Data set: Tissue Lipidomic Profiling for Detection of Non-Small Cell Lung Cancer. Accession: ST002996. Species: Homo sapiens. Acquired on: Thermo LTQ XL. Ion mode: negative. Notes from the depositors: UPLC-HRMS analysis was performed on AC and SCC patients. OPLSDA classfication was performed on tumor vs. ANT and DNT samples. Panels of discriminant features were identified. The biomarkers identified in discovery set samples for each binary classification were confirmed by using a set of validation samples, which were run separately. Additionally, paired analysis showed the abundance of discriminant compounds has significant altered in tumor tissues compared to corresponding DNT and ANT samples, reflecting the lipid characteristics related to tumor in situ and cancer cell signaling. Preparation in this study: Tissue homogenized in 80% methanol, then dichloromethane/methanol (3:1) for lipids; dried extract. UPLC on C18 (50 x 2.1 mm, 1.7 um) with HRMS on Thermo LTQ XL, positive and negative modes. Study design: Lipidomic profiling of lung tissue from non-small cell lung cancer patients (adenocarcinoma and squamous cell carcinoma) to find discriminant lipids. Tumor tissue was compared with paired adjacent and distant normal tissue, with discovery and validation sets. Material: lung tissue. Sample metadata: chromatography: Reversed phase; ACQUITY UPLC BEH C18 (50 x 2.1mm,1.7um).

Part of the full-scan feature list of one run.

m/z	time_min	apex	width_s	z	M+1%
885.5296	2.14	1.9e5	29	-	-
759.4783	2.14	1.9e5	8	-	-
201.0042	2.14	1.3e5	32	-	-
630.4085	2.14	8.8e4	18	-	-
920.5451	2.14	8.1e4	13	-	-
916.5189	2.16	2.0e5	18	-	-
894.5687	2.16	1.6e5	23	-	-
844.5320	2.16	1.3e5	35	-	-
129.0177	2.16	1.2e5	31	-	-
169.0856	2.16	1.1e5	166	-	-
473.2815	2.16	9.6e4	31	-	-
762.4938	2.18	2.3e5	23	-	-
977.6745	2.18	2.0e5	5	-	-
577.3311	2.18	1.8e5	11	-	-
134.8634	2.18	1.4e5	117	-	-
154.0607	2.18	1.1e5	18	-	-
116.5773	2.18	1.0e5	7	-	-
238.8906	2.18	7.9e4	18	-	-
191.0185	2.21	3.3e5	13	-	-
116.3264	2.21	3.2e5	9	-	-
684.4229	2.21	3.2e5	18	1	40
961.6797	2.21	3.2e5	7	1	61
465.2591	2.21	3.0e5	11	-	-
934.5701	2.21	1.3e5	28	-	-
535.3606	2.21	8.0e4	15	-	-
465.2499	2.23	1.5e5	8	-	-
808.5122	2.23	1.3e5	17	-	-
341.2690	2.23	1.1e5	14	-	-
643.3831	2.23	1.0e5	8	-	-
233.1537	2.23	7.3e4	17	-	-
125.0228	2.23	5.9e4	36	-	-
187.0248	2.23	5.6e4	11	-	-
533.2902	2.25	1.9e5	15	-	-
931.6160	2.25	1.3e5	12	-	-
295.2635	2.25	1.2e5	9	-	-
222.0146	2.25	1.1e5	12	-	-
558.3645	2.25	1.1e5	8	-	-
763.4954	2.25	1.1e5	24	-	-
541.3725	2.25	9.4e4	14	-	-
215.0198	2.25	6.1e4	11	-	-
174.8596	2.25	5.3e4	17	-	-
950.5273	2.27	5.4e5	23	-	-
531.3443	2.27	4.6e5	21	1	30
139.0055	2.27	4.5e5	11	-	-
508.3391	2.27	3.4e5	15	1	31
534.3555	2.27	2.2e5	10	-	-
495.3681	2.27	1.8e5	28	1	38
680.4278	2.27	1.8e5	12	-	-
463.3092	2.27	1.5e5	9	-	-
903.5400	2.27	1.4e5	37	1	56
148.0137	2.27	1.3e5	13	-	-
794.4589	2.27	1.1e5	8	-	-
930.5014	2.27	9.5e4	8	-	-
188.0201	2.27	7.9e4	17	-	-
180.8581	2.27	7.1e4	17	-	-
702.3984	2.27	5.9e4	8	-	-
455.3176	2.29	2.4e5	14	1	35
887.5457	2.29	8.2e4	11	-	-
407.3157	2.29	7.4e4	14	-	-
115.0384	2.29	6.3e4	9	-	-
160.0138	2.33	1.4e5	15	-	-
170.8319	2.33	9.6e4	27	-	-
605.4414	2.33	9.4e4	11	-	-
791.4701	2.33	8.8e4	15	-	-
879.5097	2.33	7.3e4	11	-	-
740.4532	2.33	7.2e4	10	-	-
204.0039	2.33	6.9e4	50	-	-
952.5449	2.33	6.6e4	9	-	-
674.4032	2.33	6.4e4	14	-	-
134.8931	2.35	1.8e5	26	-	-
119.0064	2.35	8.6e4	21	-	-
697.4267	2.35	7.8e4	7	-	-
168.0037	2.35	5.2e4	14	-	-
577.3733	2.37	1.5e5	14	-	-
676.4202	2.37	7.2e4	11	-	-
415.2846	2.37	6.1e4	8	-	-
177.8587	2.37	5.7e4	20	-	-
861.5670	2.39	4.1e5	25	-	-
746.4962	2.39	2.3e5	27	1	39
593.4776	2.39	2.0e5	17	-	-
475.3418	2.39	1.7e5	12	1	34
904.5900	2.39	1.5e5	50	-	-
865.5065	2.39	1.4e5	17	-	-
425.3630	2.39	8.5e4	8	-	-
177.0040	2.39	7.1e4	27	-	-
163.0135	2.39	4.4e4	21	-	-
495.3142	2.41	4.3e5	10	1	35
744.4807	2.41	2.0e5	32	1	55
909.5326	2.41	1.5e5	9	1	53
656.4274	2.41	1.3e5	17	-	-
899.5483	2.41	6.8e4	15	-	-
592.3648	2.41	5.7e4	11	-	-
206.0195	2.44	5.7e4	30	-	-
764.4508	2.44	5.5e4	16	-	-
235.9251	2.44	5.2e4	37	-	-
103.0384	2.44	5.0e4	34	-	-
162.9811	2.44	4.8e4	32	-	-
479.3190	2.46	4.7e5	13	1	24
758.4965	2.46	1.9e5	13	-	-
249.9774	2.46	7.7e4	25	-	-
